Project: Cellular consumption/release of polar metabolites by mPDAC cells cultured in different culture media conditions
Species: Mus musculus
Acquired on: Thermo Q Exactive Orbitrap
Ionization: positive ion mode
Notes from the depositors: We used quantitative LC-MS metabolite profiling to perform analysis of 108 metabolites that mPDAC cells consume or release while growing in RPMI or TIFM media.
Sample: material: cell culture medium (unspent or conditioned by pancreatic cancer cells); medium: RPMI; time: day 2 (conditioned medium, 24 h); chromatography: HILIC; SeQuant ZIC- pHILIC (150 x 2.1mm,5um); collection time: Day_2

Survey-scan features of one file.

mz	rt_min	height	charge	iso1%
313.115	6.76	7.1e5	-	-
150.052	6.83	1.1e6	-	-
151.058	6.85	8.2e5	-	-
133.032	6.87	2.1e7	1	5
104.053	6.87	1.3e6	-	-
150.059	6.89	1.5e8	1	6
155.076	6.89	2.4e6	-	-
205.098	6.97	1.7e7	1	11
188.071	6.97	1.3e7	1	11
104.071	7.03	9.4e6	-	-
234.078	7.17	1.1e6	-	-
262.129	7.19	7.2e6	1	12
280.140	7.21	2.7e7	1	12
130.050	7.21	1.2e7	1	5
135.067	7.21	2.4e6	-	-
104.071	7.23	1.2e7	-	-
171.077	7.23	1.9e6	1	9
367.151	7.27	2.3e6	1	19
165.097	7.33	1.1e7	-	-
147.086	7.33	4.0e6	-	-
278.124	7.33	3.1e6	1	12
344.135	7.43	1.1e6	1	17
139.051	7.45	1.4e7	1	6
104.071	7.45	1.2e7	-	-
190.108	7.45	5.7e6	-	-
157.074	7.45	9.7e5	-	-
163.081	7.55	2.3e6	-	-
261.091	7.57	9.8e5	1	15
265.159	7.59	5.1e6	-	-
83.061	7.59	1.1e6	-	-
118.087	7.61	7.0e7	-	-
263.153	7.61	1.0e6	-	-
72.081	7.65	4.2e6	1	5
136.107	7.65	1.4e6	-	-
118.087	7.69	9.4e7	1	5
123.103	7.69	4.4e6	-	-
159.113	7.71	2.1e6	1	8
251.119	7.73	3.7e6	-	-
118.083	7.73	6.7e5	-	-
278.124	7.75	1.3e8	1	13
260.114	7.75	2.3e7	1	11
242.103	7.77	6.7e5	-	-
122.081	7.85	1.7e6	-	-
70.065	7.85	1.4e6	-	-
116.066	7.93	3.0e6	-	-
116.054	7.93	8.6e5	-	-
70.065	7.95	1.3e7	-	-
183.116	7.95	8.7e6	-	-
83.061	7.95	1.6e6	-	-
116.065	7.95	1.5e6	-	-
121.084	7.95	9.2e5	-	-
116.074	7.97	7.2e6	1	3
74.079	7.97	3.7e6	-	-
81.045	7.97	1.2e6	-	-
116.080	7.97	1.2e6	-	-
121.081	7.97	6.7e5	-	-
121.083	7.99	2.0e6	-	-
162.114	8.01	1.7e6	-	-
122.085	8.01	7.2e5	-	-
116.071	8.03	7.7e8	1	0
121.088	8.03	2.8e8	1	0
117.074	8.03	4.4e7	1	2
70.065	8.03	1.6e7	1	4
120.084	8.03	8.3e6	-	-
231.134	8.03	6.9e6	1	13
157.098	8.03	4.9e6	1	11
236.151	8.03	4.5e6	1	6
116.085	8.07	1.3e6	-	-
70.065	8.09	1.2e7	-	-
122.081	8.09	1.2e7	1	5
327.159	8.09	1.6e6	1	13
121.093	8.09	1.1e6	-	-
74.097	8.09	6.7e5	-	-
438.228	8.11	1.7e6	-	-
116.058	8.11	1.7e6	-	-
197.151	8.13	1.3e6	-	-
444.165	8.15	8.5e5	-	-
158.093	8.17	2.2e6	-	-
510.218	8.17	1.9e6	-	-
361.120	8.17	1.1e6	-	-
345.146	8.19	1.9e7	1	1
340.191	8.19	7.7e6	-	-
344.150	8.19	4.1e6	-	-
323.164	8.19	2.6e6	-	-
339.195	8.19	1.8e6	-	-
194.085	8.19	1.5e6	-	-
155.093	8.19	1.3e6	-	-
504.239	8.19	1.2e6	1	11
509.222	8.19	9.8e5	-	-
139.098	8.19	8.7e5	-	-
180.075	8.21	3.3e7	-	-
165.055	8.21	4.8e6	1	10
221.102	8.21	1.8e6	-	-
175.120	8.21	1.2e6	-	-
179.072	8.21	1.0e6	-	-
123.044	8.21	7.7e5	-	-
449.120	8.21	7.2e5	-	-
182.082	8.23	4.8e7	1	9
105.043	8.23	2.7e6	-	-
279.093	8.23	1.6e6	-	-
234.078	8.24	3.7e6	1	9
366.116	8.24	8.1e5	-	-
223.108	8.24	6.9e5	-	-
136.076	8.26	5.2e6	1	9
284.049	8.26	1.7e6	-	-
147.044	8.26	7.8e5	-	-
191.112	8.26	7.7e5	-	-
344.135	8.28	8.0e6	1	11
326.124	8.28	9.4e5	1	17
104.071	8.30	1.5e7	-	-
104.071	8.36	1.5e7	1	4
221.126	8.44	6.6e5	-	-
148.043	8.48	9.6e5	1	7
162.113	8.48	8.0e5	1	7
399.177	8.65	9.7e5	-	-
171.071	8.69	1.9e7	1	0
328.107	8.69	1.3e6	1	13
193.053	8.69	8.1e5	-	-
166.054	8.71	6.3e6	1	5
274.093	8.71	1.2e6	1	13
154.044	8.71	1.1e6	-	-
314.085	8.71	1.0e6	1	15
254.163	8.71	6.9e5	-	-
106.087	8.77	1.6e6	1	4
105.043	8.77	9.7e5	-	-
235.121	8.81	1.6e6	-	-
105.043	8.85	8.8e5	-	-
104.071	8.93	1.0e7	-	-
282.119	9.05	2.3e6	-	-
137.083	9.09	2.0e6	-	-
713.068	9.13	1.4e6	1	12
711.070	9.13	1.2e6	1	11
717.062	9.13	6.6e5	1	7
120.066	9.23	7.5e6	-	-
180.108	9.23	2.6e6	-	-
294.119	9.25	5.8e6	1	13
174.088	9.25	2.0e6	1	7
302.072	9.25	1.5e6	-	-
276.108	9.25	9.8e5	1	12
219.098	9.25	6.8e5	-	-
137.083	9.27	1.5e7	-	-
318.130	9.27	6.4e6	1	12
130.107	9.27	3.2e6	-	-
119.072	9.27	8.6e5	-	-
148.118	9.29	1.8e7	-	-
131.091	9.29	6.6e5	-	-
120.066	9.34	5.0e7	1	4
124.079	9.34	7.4e6	-	-
102.055	9.34	1.8e6	-	-
74.060	9.36	1.2e6	-	-
162.090	9.36	6.8e5	-	-
115.088	9.38	2.3e6	-	-
156.077	9.40	2.8e8	1	6
162.097	9.40	1.0e8	-	-
104.071	9.40	1.1e7	-	-
178.059	9.40	1.3e6	-	-
163.094	9.40	9.6e5	-	-
161.094	9.42	3.4e6	-	-
110.072	9.42	2.7e6	1	8
157.074	9.42	2.6e6	1	6
199.111	9.42	1.1e6	-	-
370.111	9.46	7.1e5	-	-
265.134	9.48	2.5e6	-	-
132.060	9.48	1.9e6	-	-
86.060	9.48	1.6e6	-	-
246.170	9.48	9.4e5	-	-
266.138	9.50	5.1e7	1	0
258.111	9.50	1.2e7	1	10
301.172	9.50	3.4e6	-	-
132.076	9.52	6.0e6	1	8
90.055	9.54	9.9e6	-	-
288.120	9.54	9.4e5	-	-
132.066	9.56	4.4e8	1	0
190.108	9.56	3.1e6	-	-
86.060	9.56	2.2e6	-	-
273.109	9.56	1.2e6	-	-
309.130	9.58	4.7e7	1	12
133.069	9.58	2.3e7	1	2
343.154	9.58	8.7e5	-	-
110.072	9.58	7.7e5	-	-
93.065	9.60	2.5e7	-	-
90.055	9.60	1.3e7	1	3
132.061	9.60	3.2e6	-	-
213.099	9.60	2.7e6	-	-
291.119	9.60	2.4e6	1	11
214.091	9.60	1.7e6	-	-
194.085	9.60	1.7e6	-	-
132.080	9.60	1.2e6	-	-
132.050	9.60	7.6e5	-	-
134.092	9.60	7.2e5	-	-
90.055	9.62	1.1e7	1	4
132.062	9.62	2.9e6	-	-
129.066	9.64	2.3e7	1	5
147.077	9.64	8.4e6	-	-
134.083	9.64	4.8e6	-	-
104.071	9.66	1.2e7	-	-
244.080	9.66	1.5e6	-	-
386.147	9.66	1.4e6	-	-
105.043	9.66	8.7e5	-	-
390.106	9.66	7.9e5	-	-
217.130	9.68	8.4e6	1	11
203.053	9.68	3.0e6	1	9
234.078	9.68	1.9e6	-	-
284.081	9.68	1.2e6	-	-
84.044	9.68	7.7e5	-	-
198.098	9.70	3.2e6	1	9
391.102	9.70	2.7e6	1	15
180.087	9.70	2.2e6	-	-
307.027	9.70	2.0e6	-	-
358.104	9.72	1.4e6	-	-
124.079	9.76	1.1e6	-	-
169.059	9.78	1.5e7	1	7
174.076	9.78	3.2e6	-	-
185.033	9.78	6.7e5	-	-
130.045	9.80	1.9e6	-	-
147.063	9.82	2.0e6	-	-
147.086	9.82	1.5e6	-	-
159.525	9.82	9.3e5	-	-
130.039	9.82	8.4e5	-	-
102.055	9.82	7.1e5	-	-
176.094	9.84	6.1e6	-	-
152.099	9.84	1.7e6	-	-
130.065	9.84	1.7e6	-	-
130.037	9.84	1.2e6	-	-
424.082	9.84	9.6e5	-	-
152.077	9.84	7.5e5	-	-
335.074	9.84	7.0e5	-	-
147.077	9.86	1.1e9	1	0
148.080	9.86	6.4e7	1	2
148.074	9.86	8.1e6	1	6
146.093	9.86	5.8e6	-	-
101.071	9.86	3.5e6	-	-
153.091	9.86	2.2e6	-	-
88.058	9.86	1.6e6	-	-
298.163	9.86	1.3e6	-	-
315.128	9.86	7.6e5	-	-
130.050	9.87	4.4e8	1	5
152.094	9.87	2.8e8	1	0
135.067	9.87	6.2e7	-	-
84.045	9.87	1.1e7	1	6
151.090	9.87	8.9e6	-	-
293.146	9.87	2.7e6	-	-
159.528	9.87	1.1e6	-	-
424.074	9.87	8.1e5	-	-
171.077	9.89	2.4e7	1	6
147.071	9.89	7.9e6	-	-
147.072	9.89	5.9e6	-	-
685.187	9.89	1.7e6	-	-
131.047	9.89	1.5e6	-	-
81.045	9.89	1.3e6	-	-
147.098	9.89	1.2e6	-	-
129.076	9.89	1.1e6	-	-
147.054	9.89	1.1e6	-	-
315.199	9.89	1.0e6	-	-
147.101	9.89	1.0e6	-	-
638.107	9.89	7.7e5	-	-
343.098	9.89	6.5e5	-	-
147.069	9.91	2.9e6	-	-
134.064	9.91	2.1e6	-	-
358.165	9.91	1.1e6	-	-
130.034	9.91	8.2e5	-	-
170.053	9.93	1.2e6	-	-
295.114	9.93	1.2e6	-	-
147.065	9.93	1.1e6	-	-
147.090	9.93	9.1e5	-	-
74.097	9.95	7.7e5	-	-
131.022	9.95	7.4e5	-	-
129.026	9.97	1.6e7	-	-
146.053	9.97	1.6e6	-	-
133.061	10.01	4.1e7	-	-
137.075	10.01	2.8e6	-	-
268.103	10.01	2.4e6	1	15
182.132	10.03	4.2e6	-	-
151.008	10.03	9.2e5	-	-
74.097	10.03	6.5e5	-	-
250.093	10.05	8.3e5	-	-
155.043	10.07	4.0e6	1	5
197.095	10.09	4.9e6	-	-
93.065	10.13	1.8e6	-	-
104.071	10.17	1.1e7	1	3
108.084	10.17	8.5e6	-	-
78.046	10.17	8.8e5	-	-
162.077	10.23	1.4e6	-	-
105.043	10.25	6.7e5	-	-
203.114	10.27	1.0e7	1	7
153.078	10.31	3.8e7	-	-
146.082	10.31	1.4e6	-	-
78.046	10.33	2.7e7	-	-
109.060	10.33	1.7e7	-	-
106.050	10.33	9.8e6	1	3
78.046	10.35	2.9e7	-	-
119.073	10.35	1.7e6	-	-
88.076	10.35	1.5e6	-	-
76.040	10.35	1.3e6	-	-
88.058	10.35	6.9e5	-	-
153.070	10.37	8.1e5	-	-
212.096	10.41	3.9e7	-	-
184.074	10.41	1.2e7	1	4
153.073	10.41	1.5e6	1	8
189.091	10.41	1.4e6	-	-
135.067	10.43	2.6e7	-	-
291.119	10.43	2.0e6	1	10
106.069	10.43	1.1e6	-	-
134.064	10.43	8.3e5	-	-
197.042	10.43	7.5e5	-	-
364.166	10.43	7.0e5	-	-
164.093	10.43	6.9e5	-	-
153.078	10.45	2.7e8	-	-
148.061	10.45	8.1e7	1	5
152.074	10.45	8.6e6	-	-
155.082	10.45	2.0e6	-	-
88.058	10.45	1.6e6	-	-
154.075	10.45	9.0e5	-	-
102.055	10.45	6.9e5	-	-
182.124	10.47	5.9e7	-	-
271.142	10.47	5.4e6	-	-
176.094	10.47	3.9e6	-	-
176.103	10.47	1.5e6	-	-
165.097	10.49	1.7e7	-	-
181.120	10.49	2.1e6	-	-
204.106	10.49	1.9e6	-	-
206.124	10.51	1.0e6	-	-
220.082	10.57	1.0e6	-	-
319.162	10.57	7.6e5	1	15
138.059	10.59	3.9e7	1	0
168.097	10.61	5.1e6	-	-
238.093	10.61	1.0e6	-	-
182.023	10.63	1.1e6	-	-
150.086	10.63	7.2e5	-	-
137.055	10.65	9.9e5	-	-
134.045	10.67	1.2e7	1	4
281.138	10.69	1.5e6	-	-
192.033	10.75	7.3e5	-	-
310.114	10.77	5.4e6	1	12
292.103	10.77	1.1e6	1	12
300.188	10.77	7.4e5	-	-
255.147	10.81	1.1e6	-	-
276.120	10.81	8.7e5	1	14
104.107	10.83	4.6e7	1	5
113.164	10.83	3.7e7	1	4
104.071	10.83	1.0e7	-	-
105.043	10.85	1.0e6	1	6
212.106	10.85	7.1e5	-	-
88.076	10.99	1.3e6	-	-
100.112	11.03	7.5e5	-	-
122.071	11.03	6.4e5	1	9
263.014	11.05	5.1e6	1	5
241.032	11.07	1.5e7	1	6
265.113	11.09	1.2e7	1	12
144.048	11.09	8.2e5	1	7
122.071	11.09	6.4e5	-	-
104.071	11.11	8.4e6	-	-
337.173	11.11	1.5e6	1	13
249.046	11.11	1.3e6	-	-
147.077	11.15	4.9e6	-	-
296.098	11.17	2.0e6	1	10
278.088	11.17	9.6e5	1	8
230.099	11.37	9.6e5	-	-
337.189	11.65	6.7e5	1	12
319.162	11.69	1.8e6	1	12
134.118	11.69	6.7e5	1	10
337.173	11.73	1.1e8	1	13
441.146	11.73	1.2e6	-	-
233.125	11.87	9.8e5	1	11
203.151	11.99	1.7e6	1	9
162.097	12.03	8.9e5	-	-
104.071	12.07	7.6e6	-	-
156.077	12.07	2.8e6	1	6
130.050	12.07	8.4e5	-	-
104.071	12.32	7.5e6	-	-
104.071	12.36	7.6e6	-	-
309.166	12.36	4.0e6	1	13
633.227	12.46	7.5e5	1	6
104.071	12.48	7.2e6	-	-
156.077	12.48	2.3e6	-	-
88.076	12.58	1.3e6	-	-
105.043	12.58	8.9e5	-	-
133.092	12.92	7.5e5	-	-
144.983	12.94	1.0e6	-	-
133.098	13.00	1.1e8	1	0
134.101	13.00	6.0e6	1	2
121.088	13.00	1.9e6	-	-
70.065	13.00	8.5e5	-	-
265.188	13.02	6.7e5	1	14
137.111	13.02	6.6e5	-	-
138.114	13.04	2.2e7	-	-
116.071	13.04	1.1e7	1	5
115.087	13.04	4.6e6	1	6
177.062	13.04	6.5e5	-	-
120.104	13.04	6.5e5	-	-
133.104	13.08	6.6e5	-	-
104.071	13.42	5.9e6	-	-
134.101	13.50	9.1e5	-	-
104.071	13.54	6.5e6	-	-
88.076	13.54	1.4e6	-	-
105.043	13.83	8.5e5	-	-
104.071	13.89	5.8e6	-	-
130.087	14.03	1.6e7	1	6
129.103	14.05	7.8e5	-	-
147.113	14.07	3.9e7	1	6
